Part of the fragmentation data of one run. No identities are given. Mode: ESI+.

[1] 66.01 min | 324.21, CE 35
212.11 (3), 268.12 (100), 306.06 (2)

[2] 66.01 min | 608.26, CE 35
228.21 (3), 243.44 (2), 248.06 (5), 249.11 (3), 258.94 (3), 274.19 (3), 317.09 (12), 345.20 (6), 402.37 (4), 419.17 (18), 420.21 (80), 430.43 (3), 431.31 (3), 441.24 (5), 453.24 (3), 456.28 (3), 462.44 (3), 473.29 (6), 474.30 (16), 479.06 (7), 480.09 (39), 531.65 (4), 534.28 (26), 547.94 (5), 549.28 (100), 590.54 (4), 591.21 (3), 597.59 (3)

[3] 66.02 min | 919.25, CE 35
287.04 (100), 288.14 (22)

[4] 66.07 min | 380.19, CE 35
212.05 (2), 276.19 (20), 277.30 (3), 302.18 (3), 334.22 (100), 335.28 (19), 362.28 (3)

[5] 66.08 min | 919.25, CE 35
287.05 (100), 288.10 (26)

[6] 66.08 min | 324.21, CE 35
212.12 (4), 268.15 (100), 292.13 (2)

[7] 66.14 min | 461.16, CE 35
136.91 (3), 160.89 (5), 291.15 (18), 299.14 (2), 310.37 (2), 323.13 (100), 389.30 (2), 397.09 (2), 398.23 (4)

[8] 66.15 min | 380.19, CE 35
276.15 (16), 277.20 (3), 334.22 (100), 335.20 (14), 362.32 (3)

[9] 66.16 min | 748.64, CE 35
227.32 (10), 287.13 (13), 339.42 (9), 368.22 (16), 374.15 (35), 398.36 (100), 440.57 (32), 441.56 (24), 485.24 (16), 519.81 (10), 575.32 (15), 608.18 (17), 610.45 (28), 627.26 (7), 664.12 (46), 680.44 (31), 686.32 (9), 702.22 (37), 710.81 (31), 729.85 (29)

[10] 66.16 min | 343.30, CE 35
240.22 (100), 307.28 (4), 325.19 (98)

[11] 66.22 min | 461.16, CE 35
136.92 (2), 160.97 (6), 291.18 (38), 323.13 (100), 415.07 (2), 443.14 (4)

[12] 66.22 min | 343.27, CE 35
240.17 (94), 307.12 (5), 325.20 (100)

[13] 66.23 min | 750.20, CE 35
251.13 (27), 282.90 (34), 290.67 (28), 313.24 (87), 377.21 (15), 416.16 (40), 497.20 (24), 501.70 (35), 519.43 (73), 547.34 (28), 571.34 (41), 577.41 (61), 584.17 (44), 621.34 (19), 647.30 (46), 661.57 (37), 665.92 (72), 680.12 (21), 686.65 (46), 689.60 (77), 731.98 (100)

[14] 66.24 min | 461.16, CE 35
136.91 (3), 160.95 (3), 161.91 (4), 176.90 (4), 199.02 (3), 199.96 (3), 281.91 (3), 291.40 (20), 292.09 (37), 297.02 (3), 308.91 (5), 313.31 (4), 323.22 (41), 324.17 (100), 355.52 (8), 380.29 (3), 388.30 (5), 399.23 (12), 403.16 (5), 416.23 (5), 417.77 (3), 420.87 (5), 426.27 (3), 433.49 (8), 443.38 (3), 444.10 (19), 444.87 (4), 453.43 (6)

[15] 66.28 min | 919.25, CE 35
287.11 (100)

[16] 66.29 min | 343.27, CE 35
240.26 (48), 268.30 (2), 307.15 (3), 325.20 (100)

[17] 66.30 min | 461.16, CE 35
291.24 (10), 292.18 (20), 323.15 (34), 324.22 (100), 368.43 (3), 399.27 (7), 416.57 (2), 417.60 (2), 433.85 (3), 443.33 (4), 444.43 (5)

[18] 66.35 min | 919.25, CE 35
287.00 (100)

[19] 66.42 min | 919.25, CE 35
287.02 (100)

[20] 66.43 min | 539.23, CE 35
177.08 (42), 195.10 (41), 211.05 (21), 250.94 (22), 265.23 (16), 273.86 (32), 294.99 (18), 309.20 (48), 327.15 (27), 345.16 (23), 367.37 (18), 392.60 (34), 396.69 (58), 407.07 (19), 421.19 (37), 425.17 (37), 444.28 (21), 448.60 (31), 466.38 (27), 474.80 (30), 475.90 (43), 479.20 (77), 480.27 (47), 481.54 (100), 493.08 (70), 520.61 (35), 521.26 (95), 522.57 (33)

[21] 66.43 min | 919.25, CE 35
287.06 (100), 288.12 (25), 449.23 (2), 581.25 (2), 633.95 (2)

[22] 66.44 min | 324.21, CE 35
212.05 (4), 268.13 (100)

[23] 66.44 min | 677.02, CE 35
301.27 (9), 323.05 (10), 349.14 (9), 382.05 (6), 401.30 (13), 404.17 (9), 405.19 (9), 407.13 (9), 415.32 (16), 434.56 (18), 455.33 (24), 503.11 (6), 506.55 (11), 541.23 (14), 542.43 (6), 568.01 (29), 571.06 (8), 578.82 (14), 589.56 (6), 591.55 (8), 598.48 (10), 611.96 (15), 630.89 (36), 640.65 (24), 645.37 (8), 658.34 (100), 659.14 (40), 677.22 (24)

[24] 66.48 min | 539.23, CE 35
175.94 (13), 211.40 (10), 250.97 (7), 267.45 (12), 318.24 (7), 327.37 (7), 338.89 (13), 344.25 (8), 344.89 (9), 364.45 (9), 367.14 (11), 381.41 (11), 418.38 (9), 425.23 (15), 435.22 (12), 451.24 (34), 456.31 (9), 465.22 (7), 467.78 (11), 479.33 (9), 494.44 (14), 496.11 (11), 521.08 (100), 521.77 (11), 522.43 (11), 523.38 (8), 530.18 (12), 538.93 (17)

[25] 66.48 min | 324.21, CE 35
211.99 (3), 268.11 (100)

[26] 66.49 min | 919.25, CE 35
287.04 (100), 288.08 (26)

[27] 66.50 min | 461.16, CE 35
291.14 (12), 292.22 (20), 323.09 (49), 324.22 (100), 381.17 (2), 397.75 (2), 399.16 (4), 435.99 (3), 444.42 (9)

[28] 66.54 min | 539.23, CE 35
162.13 (12), 177.00 (12), 263.17 (12), 293.17 (18), 313.24 (27), 326.92 (16), 341.26 (30), 343.75 (21), 345.44 (20), 362.03 (32), 365.30 (25), 379.59 (18), 380.25 (11), 381.22 (23), 395.21 (24), 414.72 (18), 423.25 (29), 437.01 (19), 441.32 (74), 444.37 (25), 446.50 (27), 450.60 (28), 481.20 (42), 493.30 (20), 494.18 (18), 502.16 (29), 521.11 (100), 522.38 (24)

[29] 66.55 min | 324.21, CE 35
212.02 (3), 268.16 (100)

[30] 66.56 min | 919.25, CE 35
287.04 (100), 288.18 (22), 787.27 (3)

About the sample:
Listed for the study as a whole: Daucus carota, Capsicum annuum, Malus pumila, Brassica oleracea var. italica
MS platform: LTQ-FT (Thermo Fisher Scientific)
Sample: tissue: root; isolate: KDRI2022_SE62_KP004; organism: Daucus carota
Project: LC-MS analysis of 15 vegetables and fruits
